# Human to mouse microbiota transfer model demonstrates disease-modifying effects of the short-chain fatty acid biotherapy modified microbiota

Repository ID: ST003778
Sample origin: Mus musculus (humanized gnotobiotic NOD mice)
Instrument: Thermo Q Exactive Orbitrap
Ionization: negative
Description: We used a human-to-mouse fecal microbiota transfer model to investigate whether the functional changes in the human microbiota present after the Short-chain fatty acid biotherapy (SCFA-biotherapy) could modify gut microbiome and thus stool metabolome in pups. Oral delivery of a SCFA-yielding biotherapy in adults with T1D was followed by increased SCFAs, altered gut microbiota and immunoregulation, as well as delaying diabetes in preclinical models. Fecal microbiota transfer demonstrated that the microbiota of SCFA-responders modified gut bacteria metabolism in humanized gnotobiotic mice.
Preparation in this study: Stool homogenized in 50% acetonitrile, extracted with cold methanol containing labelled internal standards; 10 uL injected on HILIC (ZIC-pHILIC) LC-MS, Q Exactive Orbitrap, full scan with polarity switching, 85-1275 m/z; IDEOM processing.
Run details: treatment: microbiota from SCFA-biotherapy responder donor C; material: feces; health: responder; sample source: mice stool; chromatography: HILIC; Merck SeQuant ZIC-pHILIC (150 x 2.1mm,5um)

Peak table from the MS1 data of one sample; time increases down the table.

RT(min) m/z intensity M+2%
4.91 269.1396 1.2e6 -
4.91 332.1184 1.1e6 -
4.91 360.1776 1.1e6 -
4.91 337.0925 1.0e6 -
4.91 321.1467 9.7e5 -
4.91 351.2175 9.0e5 -
4.91 199.0976 8.7e5 -
4.91 279.1234 8.3e5 -
4.91 179.1002 8.0e5 -
4.91 237.1244 7.8e5 -
4.92 289.1118 2.4e6 -
4.92 349.2014 1.9e6 -
4.92 185.1059 1.8e6 -
4.92 423.1753 1.7e6 -
4.92 261.1348 1.6e6 -
4.92 248.0928 1.5e6 -
4.92 299.1494 1.5e6 -
4.92 389.1911 1.4e6 -
4.92 373.1867 1.3e6 -
4.92 227.1038 1.3e6 -
4.92 278.1035 1.3e6 -
4.92 245.1393 1.1e6 -
4.92 399.1664 1.1e6 -
4.92 325.0926 9.9e5 -
4.92 325.1407 9.9e5 -
4.92 440.1496 9.8e5 -
4.92 267.0875 8.7e5 -
4.92 333.1476 8.2e5 -
4.92 307.0829 8.1e5 -
4.92 253.1445 7.2e5 -
4.92 210.0772 6.7e5 -
4.94 639.1563 1.9e6 -
4.94 465.2356 1.5e6 -
4.94 287.0563 1.0e6 -
4.94 381.1927 9.9e5 -
4.94 316.1873 9.2e5 -
4.94 252.0878 7.6e5 -
4.94 321.0992 5.9e5 -
4.95 370.0963 9.8e5 -
4.95 326.1362 7.3e5 -
4.95 309.0979 6.8e5 -
4.95 241.1083 5.7e5 -
4.95 276.0881 4.8e5 -
4.97 303.0893 1.6e6 -
4.97 382.2315 1.5e6 -
4.97 279.0875 1.3e6 -
4.97 200.0928 1.2e6 -
4.97 304.0689 8.9e5 -
4.97 311.0772 8.2e5 -
4.97 291.0540 7.4e5 -
4.97 429.1991 6.8e5 -
4.97 296.1336 6.4e5 -
4.97 342.1676 6.3e5 -
4.97 265.0720 6.1e5 -
4.97 472.3508 5.8e5 -
4.97 318.0983 5.1e5 -
4.98 596.2383 2.0e6 -
4.98 254.1029 1.9e6 -
4.98 421.1607 1.4e6 -
4.98 293.1510 1.3e6 -
4.98 426.1603 9.7e5 -
4.98 359.1460 8.5e5 -
4.98 377.2176 7.0e5 -
4.98 393.2865 6.8e5 -
4.98 609.1451 6.3e5 -
4.98 329.1038 6.3e5 -
4.98 180.1081 5.4e5 -
4.98 237.0777 5.4e5 -
4.98 341.0873 5.1e5 -
4.98 361.0929 4.7e5 -
5.00 224.0928 1.4e6 -
5.00 287.1496 1.2e6 -
5.00 365.1355 1.0e6 -
5.00 375.1784 1.0e6 -
5.00 208.0619 7.6e5 -
5.00 465.3034 7.3e5 -
5.00 263.0585 7.1e5 -
5.00 182.0823 5.5e5 -
5.00 184.0979 4.6e5 -
5.00 292.0829 4.1e5 -
5.01 293.0668 1.8e6 -
5.01 295.0823 1.3e6 -
5.01 259.1301 8.4e5 -
5.01 241.1195 6.5e5 -
5.01 385.0922 6.4e5 -
5.01 395.0977 6.0e5 -
5.01 367.1022 5.9e5 -
5.01 339.0720 5.6e5 -
5.01 349.0925 5.1e5 -
5.01 235.0621 4.9e5 -
5.01 262.0727 4.7e5 -
5.01 222.0772 4.3e5 -
5.01 230.1392 3.8e5 -
5.03 257.0670 9.3e5 -
5.03 355.1617 7.1e5 -
5.03 215.1400 6.6e5 -
5.03 240.0876 5.9e5 -
5.03 183.0492 5.0e5 -
5.03 199.1088 4.7e5 -
5.03 215.1290 4.1e5 -
5.03 189.1133 3.9e5 -
5.03 345.1340 3.6e5 -
5.03 197.1182 3.6e5 -
5.05 236.0564 2.6e6 -
5.05 347.1355 1.9e6 -
5.05 238.0721 1.2e6 -
5.05 378.1187 7.2e5 -
5.05 297.0613 4.7e5 -
5.05 227.1396 4.2e5 -
5.05 455.3523 4.1e5 -
5.05 312.1078 4.1e5 -
5.05 169.0982 3.8e5 -
5.05 355.1025 3.6e5 -
5.06 257.0816 5.4e5 -
5.06 565.2834 4.0e5 -
5.08 256.0649 2.2e6 -
5.08 270.0981 7.3e5 -
5.08 285.0612 5.3e5 -
5.08 316.1511 4.1e5 -
5.08 258.0981 4.1e5 -
5.08 443.2268 3.8e5 -
5.08 254.0664 3.7e5 -
5.09 351.1570 5.1e5 -
5.09 295.2279 5.0e5 -
5.09 232.0624 4.2e5 -
5.09 266.0669 4.1e5 -
5.09 263.0705 3.5e5 -
5.11 405.0492 5.6e5 -
5.11 112.9934 4.4e5 -
5.11 483.3118 4.4e5 -
5.11 486.3304 4.4e5 -
5.11 234.1102 2.9e5 -
5.12 232.1188 5.3e5 -
5.12 229.1082 4.0e5 -
5.12 237.0597 3.9e5 -
5.12 179.0700 3.9e5 -
5.12 114.9897 3.8e5 -
5.12 478.2927 3.8e5 -
5.12 143.0713 2.8e5 -
5.14 361.1613 5.1e5 -
5.14 112.9766 4.1e5 -
5.14 342.1146 3.4e5 -
5.14 299.0768 3.4e5 -
5.14 376.1518 3.3e5 -
5.14 149.0606 2.8e5 -
5.15 569.3114 4.4e5 -
5.15 425.2506 4.1e5 -
5.15 258.0807 4.0e5 -
5.15 350.1723 3.1e5 -
5.15 199.1339 3.1e5 -
5.15 304.5713 3.0e5 -
5.15 215.0929 3.0e5 -
5.15 247.1548 2.8e5 -
5.17 306.0983 5.5e5 -
5.17 277.0722 5.4e5 -
5.17 284.6475 4.7e5 -
5.17 215.1034 4.4e5 -
5.17 491.3667 4.4e5 -
5.17 285.1366 4.0e5 -
5.17 342.1676 3.6e5 -
5.17 245.0488 2.9e5 -
5.18 174.9859 1.5e6 -
5.18 323.6262 4.4e5 -
5.18 545.1285 4.3e5 -
5.18 305.1062 3.9e5 -
5.20 112.9970 4.7e5 -
5.20 379.1029 4.5e5 -
5.20 440.2678 4.2e5 -
5.20 331.1512 4.0e5 -
5.20 242.0668 3.9e5 -
5.20 226.1084 3.4e5 -
5.20 380.1808 3.2e5 -
5.20 159.1026 2.9e5 -
5.20 487.3080 2.8e5 -
5.20 449.3266 2.6e5 -
5.21 131.0713 1.8e6 -
5.21 516.2844 8.6e5 -
5.21 553.3193 3.9e5 -
5.21 292.0828 3.7e5 -
5.21 334.1297 3.4e5 -
5.21 406.2682 3.2e5 -
5.21 483.3115 2.5e5 -
5.23 459.3751 1.0e6 -
5.23 554.1396 8.4e5 -
5.23 287.1761 6.0e5 -
5.23 367.1615 4.5e5 -
5.23 327.1198 4.1e5 -
5.23 295.2278 3.9e5 -
5.23 127.0400 3.8e5 -
5.23 392.1808 3.7e5 -
5.23 476.2766 3.6e5 -
5.23 185.0819 3.3e5 -
5.23 89.0243 2.6e5 -
5.24 244.0826 1.1e6 -
5.24 230.1032 4.7e5 -
5.24 297.0972 4.6e5 -
5.24 322.1418 4.6e5 -
5.24 429.1984 3.5e5 -
5.24 193.0505 3.0e5 -
5.24 343.1032 2.7e5 -
5.26 179.0348 1.2e6 -
5.26 114.0685 6.3e5 -
5.26 348.1658 5.2e5 -
5.26 112.9773 4.9e5 -
5.26 231.0509 3.6e5 -
5.26 505.3518 2.9e5 -
5.26 143.0349 2.7e5 -
5.26 376.1815 2.6e5 -
5.26 213.1860 2.5e5 -
5.27 237.0882 3.9e5 -
5.27 281.1146 3.5e5 -
5.27 139.0400 3.5e5 -
5.27 225.1608 3.4e5 -
5.27 606.4078 3.2e5 -
5.29 112.9718 4.6e5 -
5.29 183.1025 3.9e5 -
5.29 319.1313 3.6e5 -
5.29 307.1534 2.7e5 -
5.30 229.1444 1.9e6 -
5.30 304.6151 5.5e5 -
5.30 504.3406 3.8e5 -
5.30 197.1182 3.4e5 -
5.30 169.0869 3.0e5 -
5.30 186.1135 2.6e5 -
5.30 320.0776 2.6e5 -
5.32 269.0154 4.6e5 -
5.32 363.1452 4.5e5 -
5.32 364.1036 2.8e5 -
5.32 421.2587 2.7e5 -
5.33 247.1547 3.3e5 -
5.33 912.0104 2.8e5 -
5.35 114.9362 4.3e5 -
5.35 274.1296 3.2e5 -
5.35 236.0925 3.0e5 -
5.35 298.0924 2.5e5 -
5.35 365.0859 2.4e5 -
5.36 228.0877 5.8e5 -
5.36 307.0714 4.5e5 -
5.36 202.0749 4.5e5 -
5.36 232.1183 3.9e5 -
5.36 266.0669 3.6e5 -
5.36 455.3172 3.1e5 -
5.36 519.3665 3.0e5 -
5.36 224.0561 2.8e5 -
5.36 202.0180 2.7e5 -
5.36 329.1363 2.7e5 -
5.36 277.1556 2.5e5 -
5.38 123.9020 9.2e5 -
5.38 190.0540 6.0e5 -
5.38 125.8997 5.6e5 -
5.38 302.1717 4.4e5 -
5.38 360.1087 4.2e5 -
5.38 425.2509 4.1e5 -
5.38 563.1523 3.7e5 -
5.38 266.1033 3.0e5 -
5.38 211.1340 2.9e5 -
5.38 513.2721 2.5e5 -
5.38 412.1795 2.3e5 -
5.39 245.1143 4.3e5 -
5.39 412.1532 3.6e5 -
5.39 258.1433 3.1e5 -
5.39 248.0571 3.0e5 -
5.41 143.0713 3.5e5 -
5.41 391.1743 3.3e5 -
5.41 299.0754 3.1e5 -
5.41 137.0607 2.8e5 -
5.41 272.1610 2.6e5 -
5.41 210.1260 2.5e5 -
5.43 364.1622 2.4e5 -
5.43 221.0827 2.3e5 -
5.44 255.0180 3.2e5 -
5.44 410.2294 2.6e5 -
5.46 167.0349 3.4e5 -
5.46 343.1021 2.7e5 -
5.46 90.9712 2.5e5 -
5.47 166.0545 1.1e6 -
5.47 457.3390 4.4e5 -
5.47 352.1035 3.2e5 -
5.49 305.1065 3.4e5 -
5.49 502.3601 3.2e5 -
5.49 181.0689 2.8e5 -
5.49 365.1963 2.5e5 -
5.50 231.0508 2.9e5 -
5.52 331.1513 3.0e5 -
5.53 606.4085 3.0e5 -
5.53 327.2168 2.4e5 -
5.55 515.1220 4.3e5 -
5.55 129.0920 2.6e5 -
5.55 284.2678 2.5e5 -
5.56 347.0770 2.8e5 -
5.56 211.0811 2.6e5 -
5.56 215.0581 2.4e5 -
5.56 363.1447 2.3e5 -
5.58 257.1144 2.5e5 -
5.58 183.0300 2.5e5 -
5.58 223.1089 2.3e5 -
5.59 291.6455 3.6e5 -
5.59 285.1342 3.3e5 -
5.59 299.0753 3.0e5 -
5.59 412.1537 2.7e5 -
5.61 283.0616 4.3e5 -
5.61 245.0484 2.6e5 -
5.62 597.1453 6.4e5 -
5.62 292.0827 3.3e5 -
5.62 184.9678 2.9e5 -
5.64 288.6198 2.4e5 -
5.65 272.0928 6.5e5 -
5.65 274.1295 2.8e5 -
5.67 287.0561 4.6e5 -
5.67 231.0508 3.2e5 -
5.67 170.0822 3.2e5 -
5.67 211.1340 3.2e5 -
5.67 281.0457 2.8e5 -
5.67 380.1774 2.5e5 -
5.71 267.1233 4.6e5 -
5.71 216.0877 2.5e5 -
5.73 361.0926 2.3e5 -
5.74 475.3705 6.5e5 -
5.74 285.0976 2.3e5 -
5.76 380.2153 3.6e5 -
5.76 265.1195 2.4e5 -
5.77 535.3633 5.5e5 -
5.77 112.9925 3.2e5 -
5.77 258.0981 2.5e5 -
5.79 167.0201 2.8e5 -
5.79 305.1069 2.7e5 -
5.80 301.1442 1.0e6 -
5.80 385.0922 5.0e5 -
5.80 273.0619 3.2e5 -
5.82 605.4049 7.8e5 -
5.82 491.2620 5.7e5 -
5.82 376.1033 4.0e5 -
5.82 314.1372 3.0e5 -
5.82 473.3339 2.5e5 -
5.82 346.0931 2.5e5 -
5.82 340.1034 2.3e5 -
5.83 517.3529 8.4e5 -
5.83 287.1277 4.3e5 -
5.83 528.2634 3.2e5 -
5.85 490.3614 1.8e6 -
5.85 235.1179 5.0e5 -
5.85 261.1266 4.1e5 -
5.85 297.0977 4.1e5 -
5.85 425.2897 3.8e5 -
5.85 301.0730 2.5e5 -
5.85 326.1723 2.4e5 -
5.87 203.1289 1.4e6 -
5.87 242.1068 1.3e6 -
5.87 293.0666 1.2e6 -
5.87 330.2033 6.4e5 -
5.87 273.1707 6.4e5 -
5.87 112.9768 5.6e5 -
5.87 299.1279 5.4e5 -
5.87 327.1024 4.5e5 -
5.87 485.2199 4.3e5 -
5.87 357.1905 4.1e5 -
5.87 230.1032 3.9e5 -
5.87 363.2177 3.2e5 -
5.87 236.0925 3.1e5 -
5.87 429.2620 3.0e5 -
5.87 366.2365 3.0e5 -
5.87 361.1403 2.4e5 -
5.88 229.1556 2.1e6 -
5.88 359.2069 1.9e6 -
5.88 379.2122 1.6e6 -
5.88 349.1399 1.6e6 -
5.88 115.0763 1.5e6 -
5.88 637.3085 1.3e6 -
5.88 248.0928 9.8e5 -
5.88 298.1415 9.6e5 -
5.88 157.0869 7.9e5 -
5.88 540.2563 7.9e5 -
5.88 196.0936 7.7e5 -
5.88 281.1393 7.2e5 -
5.88 250.6591 6.6e5 -
5.88 427.2333 6.5e5 -
5.88 324.1571 6.4e5 -
5.88 273.1345 6.4e5 -
5.88 389.1637 6.1e5 -
5.88 315.0988 6.0e5 -
5.88 306.1238 4.2e5 -
5.88 505.3522 4.0e5 -
5.88 258.1549 3.8e5 -
5.88 349.0924 3.8e5 -
5.88 358.1411 3.8e5 -
5.88 318.0972 3.6e5 -
5.88 370.0953 3.4e5 -
5.88 232.0626 3.4e5 -
5.88 242.1864 3.4e5 -
5.88 185.0817 3.2e5 -
5.88 425.2181 3.1e5 -
5.88 297.1463 2.8e5 -
5.88 173.1182 2.7e5 -
5.88 338.0884 2.7e5 -
5.90 243.1134 2.4e6 -
5.90 295.1297 2.1e6 -
5.90 221.0277 2.0e6 -
5.90 423.2748 1.9e6 -
5.90 530.2792 1.9e6 -
5.90 345.2284 1.8e6 -
